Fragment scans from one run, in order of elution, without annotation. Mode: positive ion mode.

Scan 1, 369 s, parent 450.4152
[53.3272 : 32; 57.0707 : 87; 74.0970 : 999; 80.5582 : 42; 217.5578 : 180; 217.5845 : 415; 303.3385 : 70]

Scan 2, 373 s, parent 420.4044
[57.0705 : 100; 74.0969 : 999; 303.3200 : 24]

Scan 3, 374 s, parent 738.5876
[62.0607 : 103; 69.0704 : 35; 72.0450 : 334; 74.0970 : 38; 83.0863 : 23; 95.0860 : 36; 109.1012 : 23; 118.0501 : 999; 224.8380 : 36; 308.2957 : 23; 339.2881 : 28; 397.1002 : 22]

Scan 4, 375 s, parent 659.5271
[57.0706 : 144; 74.0970 : 537; 89.0598 : 28; 260.7494 : 28; 282.1623 : 35; 303.3333 : 44; 306.1249 : 117; 321.7241 : 28; 362.1875 : 313; 398.8780 : 31; 418.2504 : 408; 474.3127 : 999; 530.3754 : 463; 586.4368 : 200]

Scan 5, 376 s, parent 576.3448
[57.0705 : 155; 74.0969 : 999; 133.1013 : 61; 224.1541 : 169]

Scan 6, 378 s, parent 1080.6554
[218.0617 : 137; 286.1137 : 124; 289.1498 : 120; 365.2515 : 192; 369.1395 : 149; 453.2443 : 119; 476.2820 : 80; 498.2657 : 114; 698.4815 : 142; 711.3965 : 60; 729.4103 : 73; 738.4741 : 272; 1062.6448 : 240; 1080.6532 : 999]

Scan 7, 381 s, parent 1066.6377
[275.1354 : 58; 286.1134 : 101; 355.1231 : 78; 365.2512 : 161; 369.1370 : 80; 453.2441 : 112; 476.2833 : 58; 498.2660 : 139; 684.4633 : 71; 698.4816 : 86; 724.4595 : 116; 738.4749 : 133; 1048.6259 : 272; 1066.6368 : 999]

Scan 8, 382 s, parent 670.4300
[57.0705 : 185; 74.0970 : 999; 109.0005 : 54; 218.2751 : 441; 224.8304 : 64; 233.2157 : 67; 290.0922 : 60; 303.3315 : 128; 363.3086 : 64; 641.1131 : 61]

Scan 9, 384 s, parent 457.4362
[57.0706 : 191; 74.0970 : 999; 99.0181 : 76; 224.8427 : 211; 252.8787 : 78; 396.6734 : 80; 401.2231 : 91]

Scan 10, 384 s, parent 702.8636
[89.0596 : 42; 90.9770 : 696; 158.9641 : 618; 226.9511 : 999; 303.3362 : 58; 362.9243 : 72; 371.1437 : 44]

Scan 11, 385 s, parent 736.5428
[57.0704 : 175; 74.0970 : 999; 184.0014 : 58; 303.3215 : 162; 383.1387 : 63; 439.2018 : 59; 476.5115 : 57; 495.2642 : 140; 551.3251 : 69; 607.3939 : 76]

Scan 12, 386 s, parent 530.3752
[57.0705 : 113; 74.0970 : 999; 289.0995 : 33; 303.3088 : 31; 303.3494 : 35; 345.1609 : 121; 401.2240 : 356; 457.2868 : 98]

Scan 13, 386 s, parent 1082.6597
[286.1117 : 73; 289.1498 : 73; 303.3114 : 97; 303.3519 : 71; 365.2513 : 95; 366.2564 : 75; 369.1386 : 92; 499.2684 : 69; 731.4119 : 67; 739.4677 : 77; 740.4758 : 166; 1046.6355 : 73; 1064.6476 : 265; 1082.6583 : 999]

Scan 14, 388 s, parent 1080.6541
[286.1151 : 102; 289.1493 : 116; 365.2528 : 164; 369.1402 : 134; 453.2458 : 82; 476.2851 : 73; 498.2674 : 113; 698.4816 : 155; 716.5057 : 58; 720.4666 : 52; 729.4115 : 48; 738.4786 : 224; 1062.6416 : 285; 1080.6527 : 999]

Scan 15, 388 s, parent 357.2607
[219.0642 : 119; 219.0912 : 107; 303.3289 : 32; 357.2603 : 999]

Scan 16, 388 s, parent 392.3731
[57.0704 : 152; 74.0969 : 999; 80.9482 : 110; 90.9772 : 56; 135.0290 : 59; 224.8294 : 98; 224.8532 : 110]

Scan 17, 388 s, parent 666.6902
[57.0706 : 51; 74.0968 : 185; 90.9772 : 56; 158.9629 : 27; 181.9933 : 25; 303.3099 : 43; 303.3495 : 49; 309.3259 : 231; 310.3100 : 999; 311.2935 : 161; 327.3365 : 247; 375.8380 : 25; 433.9042 : 24; 593.5974 : 40]

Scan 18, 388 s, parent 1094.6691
[224.8359 : 69; 286.1138 : 93; 289.1503 : 112; 365.2510 : 151; 369.1387 : 161; 498.2672 : 76; 711.4039 : 80; 712.4922 : 136; 729.4106 : 70; 730.5063 : 69; 752.4904 : 223; 1058.6469 : 72; 1076.6548 : 302; 1094.6689 : 999]

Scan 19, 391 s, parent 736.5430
[57.0704 : 106; 74.0970 : 999; 90.9768 : 35; 135.0022 : 48; 201.9653 : 37; 303.3050 : 31; 303.3419 : 42; 439.2015 : 82; 463.9913 : 32; 495.2626 : 86; 525.0948 : 29; 551.3246 : 83; 607.3881 : 56; 629.7645 : 31]

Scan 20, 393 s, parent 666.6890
[57.0705 : 47; 74.0970 : 168; 90.9770 : 43; 110.1504 : 24; 158.9639 : 29; 303.3112 : 28; 303.3434 : 36; 309.3258 : 255; 310.3100 : 999; 311.2933 : 183; 327.3372 : 203; 368.9416 : 26; 593.5891 : 38; 604.3821 : 27]

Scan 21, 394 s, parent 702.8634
[89.0601 : 41; 90.9770 : 670; 158.9640 : 505; 219.7662 : 61; 219.7922 : 150; 226.9261 : 55; 226.9512 : 999; 340.1286 : 36; 362.9251 : 59; 403.7306 : 31; 528.8489 : 31; 633.2956 : 30; 672.6609 : 32]

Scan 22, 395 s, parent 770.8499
[90.9771 : 580; 104.1073 : 61; 158.9640 : 573; 195.0056 : 36; 226.9514 : 999; 294.9401 : 38; 303.3227 : 86; 362.9250 : 101; 542.0995 : 37; 720.1326 : 47]

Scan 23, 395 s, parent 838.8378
[74.0968 : 99; 90.9769 : 577; 158.9642 : 540; 213.9829 : 49; 224.8274 : 95; 226.9511 : 999; 360.7120 : 51; 362.9247 : 222; 420.3823 : 50; 485.1378 : 56]

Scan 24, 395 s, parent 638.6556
[57.0704 : 57; 74.0970 : 349; 220.9818 : 24; 281.2943 : 260; 282.2787 : 999; 282.3079 : 20; 282.3145 : 37; 299.3057 : 231; 309.3262 : 250; 310.3099 : 923; 327.3357 : 227; 509.3513 : 27; 565.5647 : 100]

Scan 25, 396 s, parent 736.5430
[57.0705 : 138; 74.0969 : 999; 89.9061 : 31; 113.1207 : 25; 135.0025 : 34; 297.7972 : 27; 303.3152 : 47; 303.3514 : 34; 383.1394 : 31; 416.9817 : 28; 439.2037 : 77; 495.2635 : 99; 551.3298 : 36; 607.3776 : 27]

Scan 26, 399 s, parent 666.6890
[57.0704 : 29; 74.0969 : 215; 90.9771 : 27; 118.1012 : 26; 303.3224 : 43; 309.3266 : 241; 310.2686 : 49; 310.3098 : 999; 311.2928 : 258; 327.3370 : 201; 345.6742 : 27; 431.3737 : 27; 593.5927 : 54]

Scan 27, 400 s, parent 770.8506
[90.9771 : 678; 104.1072 : 73; 158.9639 : 539; 226.9512 : 999; 250.8752 : 39; 294.9348 : 65; 303.3294 : 108; 362.9253 : 123; 513.9730 : 44]

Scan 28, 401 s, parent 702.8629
[61.0725 : 25; 90.9770 : 623; 158.9639 : 645; 226.9512 : 999; 303.3042 : 30; 303.3398 : 84; 362.9232 : 59]

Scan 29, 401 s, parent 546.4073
[57.0705 : 91; 60.0451 : 26; 74.0969 : 999; 80.9483 : 63; 90.9770 : 48; 95.0858 : 38; 216.9229 : 53; 226.9520 : 26; 249.0661 : 32; 305.1300 : 76; 361.1924 : 184; 417.2552 : 77; 473.3173 : 33; 528.4771 : 80]

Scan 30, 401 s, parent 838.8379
[90.9770 : 439; 90.9829 : 64; 111.1450 : 53; 158.9504 : 83; 158.9639 : 476; 224.8367 : 152; 226.9511 : 999; 238.9108 : 55; 314.3551 : 50; 362.9258 : 183; 430.9129 : 49; 472.2453 : 55; 498.6794 : 59; 631.0052 : 66]

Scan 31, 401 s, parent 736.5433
[57.0705 : 161; 74.0969 : 999; 200.2147 : 30; 219.0666 : 272; 323.2589 : 29; 327.1411 : 29; 383.1383 : 32; 439.2019 : 69; 495.2654 : 93; 526.6479 : 31; 551.3246 : 45; 594.2743 : 31; 607.3882 : 48; 663.4437 : 31]

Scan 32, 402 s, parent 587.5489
[187.0087 : 66; 233.9469 : 54; 303.3385 : 94; 378.8844 : 60; 464.5067 : 56; 587.5471 : 999]

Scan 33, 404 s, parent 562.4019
[57.0705 : 101; 74.0970 : 999; 218.0465 : 33; 218.0729 : 170; 265.0625 : 23; 303.3188 : 27; 321.1271 : 33; 377.1851 : 43]

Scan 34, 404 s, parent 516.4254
[57.0343 : 85; 58.0658 : 239; 59.0498 : 999; 113.0603 : 125; 117.0912 : 110; 146.0812 : 36; 220.1249 : 59; 220.1507 : 158; 226.9473 : 27; 254.2830 : 152; 296.2964 : 31; 342.3007 : 122; 516.4266 : 132]

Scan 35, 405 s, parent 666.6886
[57.0705 : 43; 74.0970 : 167; 90.9770 : 56; 158.9640 : 60; 224.8260 : 58; 224.8496 : 64; 226.9509 : 63; 309.3252 : 279; 310.3100 : 999; 311.2939 : 255; 327.3360 : 227; 593.5878 : 39; 603.8243 : 36; 620.5034 : 36]

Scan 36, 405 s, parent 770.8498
[74.0968 : 42; 90.9770 : 575; 104.1072 : 92; 158.9638 : 525; 226.9510 : 999; 290.3443 : 37; 303.3116 : 46; 303.3435 : 39; 362.4354 : 38; 362.9233 : 72; 458.1548 : 36; 471.4754 : 38; 506.7206 : 33; 613.7247 : 34]

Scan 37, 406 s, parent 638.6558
[57.0706 : 85; 74.0970 : 380; 105.0910 : 69; 130.0526 : 64; 281.2943 : 191; 282.2788 : 999; 292.0081 : 72; 296.9050 : 67; 299.3059 : 189; 303.3194 : 105; 309.3240 : 310; 310.3101 : 963; 327.3352 : 232; 565.5638 : 77]

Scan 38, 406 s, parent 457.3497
[111.0169 : 56; 184.8900 : 137; 224.8381 : 168; 224.8949 : 56; 379.2085 : 56; 398.9430 : 57; 457.3509 : 999]

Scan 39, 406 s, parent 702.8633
[62.9741 : 33; 89.0602 : 47; 90.9771 : 684; 91.0578 : 31; 129.0491 : 28; 130.9017 : 32; 158.9639 : 534; 177.9584 : 27; 226.9511 : 999; 285.0074 : 35; 303.3041 : 45; 303.3443 : 60; 698.4921 : 34]

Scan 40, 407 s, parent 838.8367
[90.9771 : 503; 158.9636 : 500; 219.9333 : 302; 226.9512 : 999; 321.2155 : 41; 325.9460 : 44; 362.9258 : 128; 430.9166 : 62; 446.4143 : 45]

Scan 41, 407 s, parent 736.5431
[57.0705 : 113; 74.0970 : 999; 81.0164 : 23; 219.0555 : 117; 219.0830 : 87; 303.3302 : 35; 327.0785 : 26; 383.1377 : 31; 439.2000 : 60; 495.2673 : 114; 518.9537 : 25; 523.0248 : 24; 551.3263 : 50; 607.3851 : 36]

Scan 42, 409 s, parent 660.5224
[57.0705 : 104; 74.0970 : 999; 117.8446 : 52; 252.8759 : 83; 303.3330 : 113; 367.2456 : 57]

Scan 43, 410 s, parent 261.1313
[70.0659 : 66; 86.0477 : 28; 92.1002 : 37; 136.0762 : 55; 155.0824 : 48; 173.1050 : 31; 217.9904 : 261; 218.0177 : 143; 261.1304 : 999]

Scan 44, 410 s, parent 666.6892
[57.0703 : 35; 74.0969 : 204; 90.9773 : 80; 158.9636 : 54; 179.1846 : 36; 224.8191 : 69; 224.8447 : 67; 226.9505 : 70; 309.3253 : 251; 310.3101 : 999; 311.2945 : 346; 327.3358 : 208; 593.5968 : 58; 663.0259 : 43]

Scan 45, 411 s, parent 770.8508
[74.0968 : 38; 90.9771 : 576; 104.1071 : 71; 124.9328 : 34; 158.9642 : 665; 218.8687 : 214; 218.8948 : 83; 226.9513 : 999; 303.3290 : 54; 362.9237 : 81; 715.9596 : 39]

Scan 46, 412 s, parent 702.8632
[90.9770 : 683; 94.0136 : 21; 112.0881 : 22; 158.9641 : 635; 181.8561 : 26; 189.9416 : 26; 226.9512 : 999; 303.3210 : 86; 307.1737 : 23; 335.8911 : 25; 342.1823 : 22; 362.9258 : 56; 509.1010 : 33]

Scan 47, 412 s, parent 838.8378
[74.0965 : 59; 90.9771 : 474; 158.9639 : 521; 226.9510 : 999; 273.7616 : 46; 362.9256 : 183; 383.2183 : 46]

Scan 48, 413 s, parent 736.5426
[57.0705 : 132; 74.0970 : 999; 217.7804 : 66; 217.8057 : 243; 226.1876 : 27; 303.3360 : 39; 313.3628 : 27; 383.1413 : 38; 439.2017 : 46; 495.2637 : 89; 548.5380 : 26; 551.3256 : 56; 572.6323 : 31; 607.3873 : 41]

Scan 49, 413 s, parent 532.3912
[50.6467 : 30; 56.1774 : 28; 57.0705 : 78; 74.0969 : 999; 134.7277 : 29; 220.6528 : 120; 220.6786 : 75; 532.3939 : 168]

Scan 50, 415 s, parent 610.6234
[73.0043 : 59; 74.0967 : 212; 135.0025 : 93; 185.0118 : 61; 219.9922 : 53; 220.0143 : 440; 281.2946 : 257; 282.2791 : 999; 299.3049 : 217; 303.3095 : 72; 310.3079 : 79; 418.9995 : 63; 442.4524 : 58; 467.1249 : 67]

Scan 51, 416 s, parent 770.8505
[90.9770 : 622; 104.1075 : 70; 154.8546 : 36; 158.9639 : 605; 206.9138 : 34; 226.9513 : 999; 303.3245 : 49; 362.9246 : 97; 385.2893 : 29; 490.7396 : 34; 564.2133 : 31]

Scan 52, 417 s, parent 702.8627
[88.9070 : 21; 90.9770 : 680; 158.9640 : 602; 226.9511 : 999; 303.3175 : 68; 310.2152 : 26; 501.5442 : 22]

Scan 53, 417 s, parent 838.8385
[74.0970 : 63; 90.9770 : 466; 158.9639 : 570; 226.9514 : 999; 267.2681 : 42; 294.9383 : 51; 303.3298 : 50; 362.9226 : 172; 397.9933 : 35; 430.9102 : 58]

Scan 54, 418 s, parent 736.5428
[57.0705 : 144; 74.0969 : 999; 171.8932 : 27; 217.7926 : 280; 303.3098 : 24; 303.3414 : 32; 376.7719 : 24; 383.1394 : 39; 439.2025 : 66; 453.9294 : 26; 495.2642 : 106; 508.9586 : 22; 551.3241 : 46; 607.3884 : 44]

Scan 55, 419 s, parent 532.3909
[57.0705 : 92; 74.0530 : 40; 74.0970 : 999; 81.0461 : 39; 90.9771 : 40; 135.0022 : 50; 178.9386 : 38; 202.0750 : 36; 232.9902 : 42; 303.3420 : 46; 532.3908 : 185]

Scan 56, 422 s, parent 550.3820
[57.0704 : 136; 63.9958 : 45; 74.0970 : 999; 105.0305 : 33; 224.8348 : 97; 312.0718 : 41]

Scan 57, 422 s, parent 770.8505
[90.9770 : 672; 104.1073 : 48; 108.8567 : 27; 158.9640 : 639; 226.9513 : 999; 236.0696 : 25; 294.9402 : 58; 302.3037 : 23; 303.3318 : 32; 309.2497 : 30; 362.9258 : 118; 444.3279 : 25; 632.5602 : 28]

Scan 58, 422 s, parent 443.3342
[74.0968 : 32; 118.9838 : 29; 173.8217 : 33; 267.9477 : 35; 303.3322 : 42; 382.7210 : 32; 438.5141 : 34; 443.3347 : 999]

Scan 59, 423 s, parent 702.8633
[90.9771 : 740; 137.0764 : 21; 158.9640 : 643; 159.8389 : 21; 226.9513 : 999; 303.3164 : 52; 303.3495 : 23; 362.9268 : 44]

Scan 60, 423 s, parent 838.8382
[74.0970 : 71; 85.0327 : 28; 90.9770 : 470; 140.8951 : 36; 158.9640 : 476; 226.9512 : 999; 237.2701 : 29; 294.9398 : 58; 303.3065 : 61; 362.9253 : 192; 430.9126 : 36]

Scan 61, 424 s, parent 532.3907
[57.0705 : 102; 74.0970 : 999; 90.9764 : 47; 135.0030 : 47; 165.8138 : 41; 224.8298 : 86; 224.8531 : 83; 301.2448 : 42; 400.3394 : 41; 532.3872 : 180]

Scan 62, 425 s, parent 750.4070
[57.0704 : 33; 80.9482 : 122; 90.9767 : 66; 149.0180 : 34; 158.9634 : 46; 216.9232 : 123; 226.9508 : 76; 303.3259 : 70; 331.1421 : 35; 333.0670 : 35; 471.1491 : 48; 693.3493 : 256; 709.3798 : 999; 750.3968 : 61]

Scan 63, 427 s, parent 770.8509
[74.0969 : 41; 90.9770 : 647; 104.1068 : 74; 124.1214 : 26; 134.0855 : 28; 158.9641 : 570; 226.9513 : 999; 294.9396 : 46; 303.3394 : 37; 362.9250 : 78; 406.7331 : 27; 654.6393 : 30; 754.0237 : 32; 766.9064 : 31]

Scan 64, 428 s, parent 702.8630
[90.9770 : 730; 158.9640 : 669; 216.9971 : 20; 226.9512 : 999; 294.9372 : 33; 303.3306 : 59; 362.9251 : 45]

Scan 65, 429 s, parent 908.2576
[73.0472 : 290; 91.0577 : 999; 167.0555 : 516; 225.0416 : 218; 226.9509 : 130; 239.0951 : 340; 285.0085 : 231; 299.0617 : 344; 301.0583 : 139; 303.3340 : 198; 355.0676 : 166; 359.0269 : 249; 360.0291 : 123; 361.0234 : 189]

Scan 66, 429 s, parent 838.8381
[74.0968 : 78; 77.0018 : 26; 90.9771 : 443; 96.9877 : 29; 100.0729 : 29; 158.9637 : 536; 226.9512 : 999; 294.9386 : 54; 303.3177 : 76; 307.1401 : 29; 362.9249 : 170; 430.9104 : 45; 721.6345 : 41]

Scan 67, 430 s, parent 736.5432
[57.0705 : 114; 74.0969 : 999; 194.9512 : 20; 292.2360 : 22; 303.3117 : 31; 327.0780 : 20; 383.1383 : 40; 439.2029 : 83; 495.2648 : 105; 551.3269 : 51; 607.3876 : 22]

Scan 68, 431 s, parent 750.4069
[80.9483 : 89; 90.9771 : 63; 149.0186 : 33; 158.9637 : 41; 216.9216 : 143; 226.9513 : 51; 303.3160 : 47; 331.1440 : 37; 333.0661 : 42; 471.1505 : 47; 653.3165 : 51; 693.3486 : 258; 709.3790 : 999; 750.3999 : 59]

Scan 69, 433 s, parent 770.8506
[74.0969 : 46; 90.9771 : 632; 104.1073 : 49; 124.0319 : 21; 158.9641 : 574; 182.9621 : 21; 226.9513 : 999; 294.9392 : 27; 362.9257 : 78]

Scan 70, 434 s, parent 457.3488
[74.0969 : 71; 75.0816 : 52; 184.8891 : 106; 224.8340 : 150; 457.3502 : 999]

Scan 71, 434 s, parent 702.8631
[90.9771 : 708; 158.9640 : 614; 226.9513 : 999; 294.9384 : 20; 303.3083 : 26; 362.9257 : 51; 378.1376 : 21]

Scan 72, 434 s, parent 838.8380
[74.0968 : 38; 90.9771 : 457; 123.1544 : 23; 156.9076 : 24; 158.9642 : 539; 226.9515 : 999; 294.9386 : 55; 303.3090 : 42; 362.9256 : 160; 405.9142 : 30; 430.9144 : 40; 527.5055 : 26]

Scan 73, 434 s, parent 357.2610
[187.1761 : 37; 217.8891 : 200; 217.9161 : 203; 303.3328 : 75; 357.2604 : 999]

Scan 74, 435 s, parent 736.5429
[57.0706 : 140; 74.0970 : 999; 135.0030 : 20; 303.3091 : 32; 303.3472 : 27; 327.0772 : 21; 383.1408 : 49; 394.0554 : 21; 439.2007 : 65; 495.2666 : 106; 551.3232 : 49; 607.3942 : 36]

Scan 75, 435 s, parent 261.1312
[55.9567 : 37; 70.0658 : 42; 135.0031 : 62; 136.0758 : 126; 146.1637 : 42; 218.2771 : 469; 257.2288 : 49; 261.1307 : 999]

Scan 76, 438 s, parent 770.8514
[90.9771 : 635; 104.1070 : 60; 158.9639 : 550; 226.9512 : 999; 303.3117 : 70; 303.3534 : 38; 362.9265 : 98; 430.9077 : 26; 723.4680 : 33]

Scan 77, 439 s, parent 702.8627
[90.9770 : 710; 158.9639 : 627; 226.9511 : 999; 294.9368 : 33; 303.3189 : 40; 362.9243 : 49]

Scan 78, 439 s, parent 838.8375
[74.0969 : 52; 90.9770 : 446; 158.9639 : 510; 224.8396 : 52; 226.9512 : 999; 270.9287 : 22; 294.9384 : 42; 362.9259 : 205; 401.8759 : 25; 430.9127 : 42]

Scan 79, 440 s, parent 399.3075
[59.9657 : 38; 65.0493 : 39; 120.8915 : 38; 303.3266 : 59; 399.3091 : 999]

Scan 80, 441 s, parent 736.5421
[57.0706 : 156; 74.0970 : 999; 135.0027 : 42; 303.3080 : 32; 303.3482 : 37; 327.0777 : 22; 383.1409 : 53; 439.2026 : 43; 495.2645 : 104; 531.8000 : 20; 551.3256 : 45; 607.3859 : 55]

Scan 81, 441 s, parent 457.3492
[154.0269 : 57; 162.8261 : 45; 184.8884 : 95; 224.8207 : 101; 224.8428 : 131; 230.8131 : 51; 259.7148 : 54; 457.3504 : 999]

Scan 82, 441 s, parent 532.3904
[57.0705 : 116; 74.0970 : 999; 154.0090 : 47; 217.8949 : 293; 217.9220 : 345; 303.3145 : 77; 532.3907 : 206]

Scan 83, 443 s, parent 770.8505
[60.0816 : 20; 90.9770 : 525; 104.1074 : 34; 158.9640 : 546; 226.9514 : 999; 294.9399 : 22; 303.3442 : 31; 362.9272 : 81; 766.0614 : 21]

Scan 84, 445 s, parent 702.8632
[90.9770 : 635; 158.9640 : 585; 226.9513 : 999; 294.9392 : 21; 303.3309 : 44; 362.9241 : 42]

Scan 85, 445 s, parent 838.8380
[74.0969 : 38; 90.9770 : 507; 132.1285 : 24; 158.9639 : 560; 226.9512 : 999; 294.9383 : 45; 303.3074 : 37; 303.3425 : 39; 362.9255 : 191; 430.9110 : 52]

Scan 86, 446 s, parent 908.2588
[73.0474 : 346; 90.9770 : 161; 91.0578 : 999; 167.0552 : 498; 217.9897 : 611; 225.0439 : 311; 226.9508 : 203; 239.0949 : 354; 285.0081 : 228; 299.0623 : 308; 300.0598 : 191; 355.0683 : 177; 359.0280 : 298; 361.0262 : 165]

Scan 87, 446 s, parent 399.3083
[53.9279 : 39; 69.0704 : 50; 83.9667 : 44; 106.0892 : 43; 121.9258 : 42; 158.9901 : 42; 163.0720 : 42; 212.7829 : 50; 218.8660 : 247; 218.8928 : 150; 296.8016 : 55; 377.9189 : 43; 399.3098 : 999]

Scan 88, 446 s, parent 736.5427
[57.0706 : 141; 74.0970 : 999; 303.3405 : 47; 327.0802 : 25; 383.1404 : 36; 439.2027 : 64; 495.2667 : 130; 551.3262 : 51; 607.3826 : 39]

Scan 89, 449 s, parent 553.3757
[63.0444 : 33; 152.8988 : 33; 217.8396 : 332; 263.1968 : 53; 263.8115 : 34; 303.3397 : 73; 313.1396 : 47; 313.1806 : 999]

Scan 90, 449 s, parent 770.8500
[90.9771 : 590; 115.0308 : 21; 158.9639 : 523; 226.9513 : 999; 294.9366 : 30; 303.3291 : 48; 353.0715 : 22; 362.9250 : 86; 561.9368 : 21]

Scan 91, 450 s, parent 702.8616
[90.9771 : 737; 158.9640 : 667; 226.9513 : 999; 294.9381 : 48; 303.3365 : 48; 362.9253 : 59]

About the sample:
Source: Bacillus subtilis
MS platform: Q Exactive HF
Preparation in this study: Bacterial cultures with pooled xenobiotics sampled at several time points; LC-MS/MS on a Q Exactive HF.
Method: Q Exactive HF
Time: time point 1
Dataset: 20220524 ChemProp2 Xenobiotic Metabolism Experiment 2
